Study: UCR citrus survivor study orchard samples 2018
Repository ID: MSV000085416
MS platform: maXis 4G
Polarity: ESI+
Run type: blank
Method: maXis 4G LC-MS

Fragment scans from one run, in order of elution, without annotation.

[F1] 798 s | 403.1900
401.181:100 403.192:65 123.043:40 319.111:37 401.296:37 211.095:33 137.055:24 371.182:24 271.119:23 345.151:22 373.079:21 334.223:19 253.135:19 333.255:19

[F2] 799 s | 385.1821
385.186:100 383.167:54 123.042:40 137.057:33 255.117:25 125.021:21 181.082:17 338.347:16 297.114:15 135.075:14 169.047:13 197.079:13 325.129:12 383.250:10

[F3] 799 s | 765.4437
765.446:100 323.194:28 487.216:23 465.238:18 763.486:15 170.979:13 466.242:12 638.429:10 255.120:9 367.163:9 283.115:8 253.108:8 761.558:8 562.460:7

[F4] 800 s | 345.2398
243.169:100 81.030:74 345.236:63 125.058:47 343.175:35 98.032:24 233.083:20 271.114:19 261.185:19 80.022:18 309.122:17 107.086:16 272.109:16 318.010:16

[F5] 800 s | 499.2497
497.234:100 499.250:81 235.124:29 237.110:25 339.179:24 123.043:23 253.141:22 259.097:19 137.054:17 193.087:15 293.171:15 297.135:15 350.169:15 365.792:15

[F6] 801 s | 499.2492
497.236:100 499.252:88 123.043:31 369.188:23 235.129:22 181.083:19 237.102:19 163.076:17 267.117:15 407.222:15 269.141:15 239.092:14 295.142:14 195.104:14

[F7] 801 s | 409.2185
409.222:100 407.209:52 407.239:41 347.176:39 221.113:31 303.158:26 181.084:25 237.115:25 289.186:23 245.082:23 128.108:19 177.089:19 178.105:18 253.177:18

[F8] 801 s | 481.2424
481.235:100 251.071:91 479.252:64 193.084:36 207.100:32 479.346:28 361.206:28 177.082:27 123.038:27 478.275:27 237.106:26 353.196:26 393.235:26 267.083:25

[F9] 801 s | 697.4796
697.479:100 575.509:66 576.504:48 573.492:47 572.475:26 695.318:25 574.482:20 148.993:18 695.433:18 181.081:17 95.086:16 419.241:16 571.463:16 695.393:15

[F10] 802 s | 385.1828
385.180:100 383.169:46 123.041:23 255.124:20 137.056:19 197.081:18 253.103:14 169.044:14 345.232:13 138.065:10 383.256:9 181.051:8 327.161:8 195.101:7

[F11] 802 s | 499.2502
497.267:100 499.247:73 123.041:45 497.221:44 137.057:33 237.105:27 295.149:27 239.085:26 273.968:26 293.133:22 496.260:22 252.127:21 313.134:20 215.093:20

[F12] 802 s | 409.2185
407.198:100 223.093:73 237.106:27 122.062:25 407.270:23 289.176:22 305.254:20 179.120:20 407.303:20 123.042:19 347.323:19 259.006:18 310.091:17 349.226:17

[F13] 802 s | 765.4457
765.446:100 170.978:26 323.195:26 487.225:23 465.228:20 643.520:16 124.936:13 331.259:12 228.998:12 441.218:10 324.197:10 125.135:10 761.501:9 327.121:8

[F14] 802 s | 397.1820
397.187:100 395.167:59 395.214:50 237.112:40 395.279:33 235.095:25 207.096:23 253.136:21 311.150:21 293.165:20 369.202:20 395.113:19 221.081:17 209.077:16

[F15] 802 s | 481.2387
251.066:100 479.221:26 243.062:23 479.261:22 269.076:19 221.085:18 295.151:16 179.065:16 239.087:15 181.075:15 235.095:14 297.126:14 311.956:13 115.963:12

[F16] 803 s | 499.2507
499.254:100 497.247:54 259.098:42 123.044:36 181.083:26 351.176:23 271.120:23 421.049:20 267.124:20 293.173:19 251.126:18 107.965:16 206.087:16 237.139:15

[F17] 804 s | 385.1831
385.183:100 137.058:38 255.120:35 123.043:35 121.063:28 258.078:22 383.163:22 197.082:21 383.199:19 196.103:17 179.103:17 165.052:16 277.175:15 327.153:15

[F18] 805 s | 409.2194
409.215:100 123.042:51 407.230:47 179.071:23 335.176:22 277.131:22 181.080:20 237.106:19 95.083:18 223.096:18 351.193:18 137.056:17 97.103:15 249.104:15

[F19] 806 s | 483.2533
481.237:100 483.258:35 123.041:25 137.057:24 295.154:19 351.183:17 319.065:17 181.083:17 481.316:16 243.105:15 209.083:15 179.121:15 481.338:15 193.088:14

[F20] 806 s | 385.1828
385.184:100 383.171:64 383.200:53 197.081:32 137.055:28 253.103:24 237.105:22 297.110:21 123.040:21 342.983:16 124.049:14 183.034:14 291.166:14 239.847:14

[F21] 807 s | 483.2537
483.254:100 481.240:97 481.277:36 123.043:32 297.132:29 234.124:27 421.216:24 393.354:23 439.219:23 250.189:22 223.100:21 480.539:21 216.025:20 353.191:20

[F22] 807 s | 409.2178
407.206:100 179.104:57 195.100:50 295.152:48 108.017:41 364.798:38 407.171:38 407.270:38 153.084:37 407.321:37 236.001:35 279.154:32 192.077:31 126.091:29

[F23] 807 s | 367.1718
123.042:100 365.155:96 237.111:68 193.082:54 307.153:43 365.203:32 238.115:29 293.134:27 226.212:23 277.140:23 285.013:22 165.050:22 183.062:20 179.102:19

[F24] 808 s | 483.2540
481.298:100 481.239:87 237.110:75 480.266:63 99.043:60 293.132:60 195.099:57 243.186:53 223.092:52 123.079:50 111.044:49 294.170:48 311.146:48 423.198:44

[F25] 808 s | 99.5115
97.010:100 88.004:82 98.005:35 79.000:12 80.046:11

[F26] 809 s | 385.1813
385.183:100 383.203:48 255.125:26 197.074:23 235.131:19 383.166:18 123.042:16 315.148:14 313.155:14 163.074:14 181.083:13 311.146:13 216.924:12 251.127:12

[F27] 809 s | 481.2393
481.241:100 237.111:89 479.233:86 251.066:76 193.080:60 351.180:53 295.156:38 291.159:36 165.053:35 349.156:34 207.100:34 235.133:32 195.107:32 196.071:32

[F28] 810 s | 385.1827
385.183:100 383.206:52 383.171:46 123.043:43 255.126:40 181.082:24 327.158:20 237.098:17 314.160:15 164.078:13 137.054:12 311.167:12 135.040:12 151.077:12

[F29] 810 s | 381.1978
313.145:100 257.080:35 379.167:21 379.212:19 209.081:17 177.088:14 123.042:13 271.099:13 195.112:11 314.149:10 193.083:10 361.208:10 163.072:9 175.030:8

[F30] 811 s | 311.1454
311.142:100 309.167:58 309.132:53 137.058:26 243.062:24 237.104:22 123.040:22 169.060:21 181.081:18 193.079:17 75.068:15 121.077:14 196.108:14 223.090:14

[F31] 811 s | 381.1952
313.145:100 381.190:66 257.080:34 379.174:28 137.056:21 307.161:19 325.137:18 293.145:17 223.096:17 123.040:17 315.149:16 295.150:16 209.078:14 379.216:14

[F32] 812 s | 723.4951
595.470:100 723.500:93 596.473:53 148.996:41 597.483:39 685.437:36 721.491:21 93.071:15 686.436:14 598.491:12 335.253:10 443.264:9 720.468:9 95.083:9

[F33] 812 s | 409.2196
409.215:100 407.204:95 407.247:47 123.041:40 237.108:34 195.105:27 191.068:25 95.083:23 235.129:23 216.920:22 267.112:22 283.111:21 293.140:21 407.165:20

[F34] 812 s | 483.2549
481.243:100 483.255:72 481.310:28 351.177:26 307.144:24 353.177:23 237.108:22 123.039:21 209.080:19 309.164:18 286.016:17 469.388:15 253.141:14 381.264:13

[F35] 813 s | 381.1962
313.143:100 257.079:42 379.173:37 319.222:15 123.040:13 323.146:12 245.087:11 315.149:11 181.084:10 149.058:10 165.055:10 307.147:9 314.141:9 379.212:8

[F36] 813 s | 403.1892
403.195:100 335.126:68 80.948:37 123.044:32 401.175:31 271.109:29 329.157:29 334.117:28 197.074:26 361.237:21 319.112:20 237.100:20 180.075:19 277.040:19

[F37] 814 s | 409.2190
407.208:100 209.080:29 223.094:29 349.202:24 391.128:24 123.040:23 181.085:20 340.028:19 349.244:18 265.028:17 279.970:17 277.139:17 183.075:16 323.148:16

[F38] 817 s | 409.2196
409.220:100 407.186:56 407.242:35 123.043:31 209.082:28 347.199:23 349.204:21 237.108:21 179.067:19 253.107:17 320.236:17 351.177:16 393.286:16 281.140:15

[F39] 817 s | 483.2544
481.245:100 181.083:42 253.106:30 163.072:28 237.114:26 365.183:23 178.062:22 481.204:21 393.150:20 416.203:20 480.290:20 251.151:19 177.120:19 179.070:19

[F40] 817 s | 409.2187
409.219:100 407.203:35 123.040:27 350.161:21 352.194:16 407.269:15 333.174:14 228.093:13 295.194:13 407.237:13 341.190:12 201.066:11 347.179:11 329.918:11

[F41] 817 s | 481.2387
481.242:100 479.260:76 209.085:68 349.162:68 235.131:57 277.133:54 123.041:49 237.108:45 251.070:44 221.114:42 181.082:41 195.100:39 197.075:37 125.028:35

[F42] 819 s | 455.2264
453.229:100 179.102:85 237.112:75 123.042:68 327.144:67 181.080:66 164.076:63 193.083:62 309.122:58 237.082:57 137.058:50 453.274:47 173.870:45 362.152:45

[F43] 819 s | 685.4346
685.430:100 682.402:20 683.386:19 682.333:17 255.121:17 252.127:14 192.149:13 206.090:13 249.112:13 239.084:13 268.131:13 122.031:10 351.186:10 353.822:10

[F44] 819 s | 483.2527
481.266:100 293.135:82 225.042:80 123.040:79 481.234:70 97.103:55 233.166:52 109.106:50 325.163:48 267.118:44 409.221:41 289.148:39 335.138:38 130.168:37

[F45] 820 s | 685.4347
685.437:100 237.110:18 123.041:12 295.150:10 296.094:10 163.078:10 441.247:10 515.214:10 683.340:10 284.776:10 381.184:10 515.424:10 177.051:9 211.088:9

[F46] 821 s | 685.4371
685.436:100 311.146:36 177.085:27 177.172:23 683.416:22 385.173:21 537.223:19 203.103:19 682.004:18 123.039:18 284.849:17 287.126:17 343.176:17 491.027:17

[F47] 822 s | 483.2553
483.259:100 123.041:47 481.268:47 181.083:34 223.090:32 481.312:26 137.055:24 425.257:22 235.128:21 251.118:21 283.113:20 225.114:20 480.341:20 190.897:19

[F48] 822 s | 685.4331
685.433:100 683.610:19 683.448:17 342.156:16 381.190:15 123.040:15 629.318:15 386.886:13 182.089:12 181.062:12 389.230:12 145.984:11 273.067:11 283.260:11

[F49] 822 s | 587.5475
587.540:100 585.442:30 585.286:28 197.079:22 253.136:14 253.104:13 585.525:11 162.097:10 327.154:10 398.232:10 436.795:10 393.173:10 441.250:10 529.274:10

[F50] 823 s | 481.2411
481.238:100 251.070:89 479.220:74 123.041:52 181.080:38 223.095:32 478.326:31 221.116:29 252.068:29 290.142:29 235.130:26 350.223:24 251.113:23 277.148:23

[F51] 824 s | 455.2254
455.225:100 453.216:71 117.958:27 318.804:25 271.258:20 137.058:18 369.192:18 207.140:17 413.291:17 125.022:17 398.095:16 185.083:16 293.137:16 216.927:15

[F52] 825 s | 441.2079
439.228:100 441.209:74 123.040:60 439.192:44 137.059:28 295.145:28 365.186:25 237.144:20 296.157:19 181.084:19 335.121:19 209.080:18 235.129:17 399.253:17

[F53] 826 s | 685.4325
685.437:100 683.338:27 237.105:25 181.087:19 123.041:15 627.579:13 682.439:12 383.217:11 208.098:11 683.531:11 329.160:10 495.214:10 154.982:10 166.084:10

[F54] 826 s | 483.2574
481.242:100 483.259:76 237.110:26 123.042:24 121.069:17 179.066:16 423.244:16 409.215:16 353.155:15 281.138:15 311.135:14 480.201:14 181.083:14 351.173:14

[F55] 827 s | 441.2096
123.041:100 441.205:86 439.227:71 181.081:44 439.192:29 253.141:27 313.132:25 137.059:25 311.141:25 183.064:24 195.098:24 334.123:21 221.114:21 237.111:21

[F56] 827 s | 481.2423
481.240:100 479.220:56 251.072:53 479.281:40 137.056:37 309.142:32 425.249:31 478.337:27 277.137:26 123.042:24 179.066:21 107.965:20 209.080:19 193.082:19

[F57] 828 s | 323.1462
323.146:100 281.079:62 321.168:34 267.121:17 241.048:16 237.108:13 297.111:12 123.041:11 101.066:11 259.111:11 321.237:10 321.201:9 239.071:9 255.069:9

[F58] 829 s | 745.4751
743.467:100 745.475:100 148.997:24 137.052:22 617.459:21 467.242:14 465.239:13 339.281:13 121.062:13 466.223:12 265.108:12 125.096:10 249.157:10 268.124:10

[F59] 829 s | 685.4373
685.431:100 179.071:23 181.081:21 311.152:20 253.103:19 683.638:19 683.357:17 275.149:15 403.284:14 181.046:14 183.064:13 330.842:13 457.291:13 150.086:12

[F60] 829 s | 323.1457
323.147:100 321.165:40 281.079:37 255.066:31 282.082:27 241.047:25 239.077:23 311.123:19 299.088:18 123.041:17 141.070:17 185.067:16 265.105:15 321.138:14

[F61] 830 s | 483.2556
481.230:100 481.274:78 483.250:71 237.103:41 195.099:39 223.089:25 255.086:22 295.147:22 139.030:21 182.085:21 193.085:21 193.127:20 191.066:20 165.042:18

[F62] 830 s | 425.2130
425.213:100 423.238:36 123.041:34 423.209:32 423.263:28 237.112:24 253.108:19 121.062:19 181.085:18 351.192:17 423.321:14 179.067:14 101.072:14 238.107:13

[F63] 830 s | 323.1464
323.144:100 281.080:51 191.068:22 321.189:20 243.066:15 321.131:13 239.063:13 201.056:12 263.122:12 229.053:11 203.031:11 285.108:11 299.083:10 193.080:10

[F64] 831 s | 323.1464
323.148:100 281.078:35 321.207:13 299.089:11 321.164:11 282.084:10 237.110:9 217.049:8 297.111:7 241.050:7 173.060:7 321.131:7 239.071:6 251.092:6

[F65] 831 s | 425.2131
425.211:100 237.109:34 123.040:28 137.057:26 423.212:24 181.082:23 179.072:17 197.087:16 177.092:16 103.011:15 139.074:13 163.069:13 312.970:12 123.078:12

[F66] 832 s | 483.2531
481.248:100 237.112:31 137.053:27 181.084:24 277.141:21 238.113:20 223.090:19 180.073:19 295.160:19 193.083:17 253.136:17 123.040:16 109.098:16 179.100:16

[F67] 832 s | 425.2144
425.209:100 423.234:67 423.196:57 137.056:38 195.098:30 365.196:30 178.093:22 181.081:22 123.039:21 193.083:19 235.092:19 179.063:16 235.126:16 163.074:15

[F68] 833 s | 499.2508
497.243:100 223.091:86 123.040:76 237.113:50 177.090:49 295.149:47 139.073:42 209.087:42 195.098:38 155.081:37 496.223:31 197.113:30 291.202:30 277.173:29

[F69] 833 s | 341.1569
341.157:100 339.344:35 267.111:29 209.079:28 339.174:22 339.221:20 167.173:19 219.098:19 197.086:19 81.069:18 186.986:18 111.008:18 339.152:18 225.106:17

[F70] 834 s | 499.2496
497.236:100 499.251:68 123.042:38 193.083:32 239.126:25 293.195:23 309.168:22 180.076:22 211.091:21 229.080:20 209.075:18 122.068:18 164.082:17 266.135:17

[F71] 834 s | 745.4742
745.472:100 743.458:80 148.998:39 741.621:22 741.382:16 463.219:14 617.452:14 163.068:11 179.070:11 195.103:11 383.180:11 741.509:11 299.192:10 595.473:10

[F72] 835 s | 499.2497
499.248:100 497.227:78 497.271:59 197.078:26 251.124:21 237.105:20 211.091:19 227.087:19 221.102:19 137.054:19 177.082:16 496.242:16 195.104:16 240.124:16

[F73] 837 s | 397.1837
397.188:100 395.196:67 209.078:46 123.039:26 395.104:22 138.058:21 395.247:21 271.114:20 267.131:18 323.145:17 137.057:17 93.029:16 197.086:15 141.027:14

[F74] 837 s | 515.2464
515.243:100 513.259:72 513.289:45 197.079:43 512.505:42 125.056:40 259.110:34 237.110:31 195.065:30 165.054:29 177.090:27 223.130:27 179.066:26 307.159:26

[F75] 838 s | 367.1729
367.171:100 137.055:41 365.160:32 237.109:31 123.041:29 125.021:21 305.169:20 179.069:20 195.063:20 365.195:19 209.078:18 179.105:16 181.082:14 121.063:14

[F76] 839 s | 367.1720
367.170:100 123.041:59 365.184:36 365.163:34 137.060:33 249.110:30 237.102:29 295.156:19 197.077:16 164.068:15 309.098:15 255.121:15 291.147:15 135.083:14

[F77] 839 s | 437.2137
437.219:100 193.089:66 435.265:58 435.307:34 371.171:34 435.188:34 153.002:26 209.078:25 279.125:23 360.257:21 307.159:20 181.085:19 317.167:18 249.114:17

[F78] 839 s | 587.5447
587.550:100 137.058:18 279.156:17 345.241:16 101.057:15 585.477:15 327.154:15 461.799:14 346.258:14 413.205:12 426.236:12 123.041:11 479.325:11 527.433:11

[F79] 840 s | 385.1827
385.183:100 383.208:79 255.120:61 137.056:58 383.175:44 193.083:31 253.103:31 383.244:30 283.117:30 311.144:29 179.106:27 383.130:22 138.058:17 197.077:17

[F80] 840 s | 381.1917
313.143:100 381.193:98 379.172:77 137.059:39 221.119:32 379.249:31 209.076:30 257.081:30 379.209:29 241.109:26 323.142:25 125.021:20 314.148:20 163.075:18

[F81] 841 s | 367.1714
367.176:100 365.194:31 123.040:28 237.109:25 137.057:21 365.152:21 193.082:12 365.106:11 365.240:10 249.113:7 305.175:7 308.153:7 179.067:6 209.117:5

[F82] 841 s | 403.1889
403.191:100 335.122:81 137.057:38 101.060:28 181.086:24 132.985:24 401.221:22 197.075:21 211.092:21 255.116:21 273.138:19 401.283:19 327.146:18 401.182:18

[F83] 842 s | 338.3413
338.344:100 321.318:59 193.084:24 279.158:17 296.345:17 167.038:17 279.189:16 280.889:14 165.169:14 111.003:13 235.117:13 299.086:13 296.994:13 212.203:13

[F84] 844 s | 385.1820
385.184:100 137.057:47 123.042:30 383.201:29 255.117:28 383.161:25 197.075:24 237.111:20 179.063:20 169.051:17 253.112:13 311.145:11 222.125:11 337.127:11

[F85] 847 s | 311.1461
311.151:100 309.127:50 251.130:32 181.079:28 137.062:19 163.077:18 215.031:18 195.105:15 137.094:15 237.110:15 177.092:14 289.064:14 309.171:14 151.069:13

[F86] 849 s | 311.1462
311.144:100 309.130:67 179.067:29 123.040:22 137.056:21 237.110:20 309.171:20 251.129:19 257.088:16 165.071:15 139.161:14 253.101:14 182.098:14 169.040:13

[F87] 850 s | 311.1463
311.149:100 309.130:40 309.165:34 181.081:20 123.044:20 195.102:14 286.010:14 306.886:13 237.115:11 309.090:10 94.038:9 80.947:9 221.116:9 250.112:9

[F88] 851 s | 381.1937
313.143:100 379.171:87 193.081:57 257.084:43 379.207:33 209.076:29 205.122:26 235.129:26 314.143:25 137.054:22 123.041:21 159.011:20 379.277:20 196.074:19

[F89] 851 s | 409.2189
407.209:100 409.214:91 181.082:33 279.115:25 223.090:24 177.086:22 349.231:19 309.767:19 97.065:18 196.106:16 385.005:16 407.157:15 292.161:15 90.978:14

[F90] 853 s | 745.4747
745.479:100 709.386:60 170.978:32 743.464:28 469.278:21 197.072:18 148.999:14 369.187:14 693.364:14 261.112:13 742.692:13 471.158:12 465.228:11 296.159:11

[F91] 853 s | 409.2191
409.221:100 407.207:34 237.109:31 407.268:30 233.120:24 235.130:21 179.071:21 90.979:21 140.042:18 351.183:15 263.155:14 354.397:13 224.093:12 267.119:12
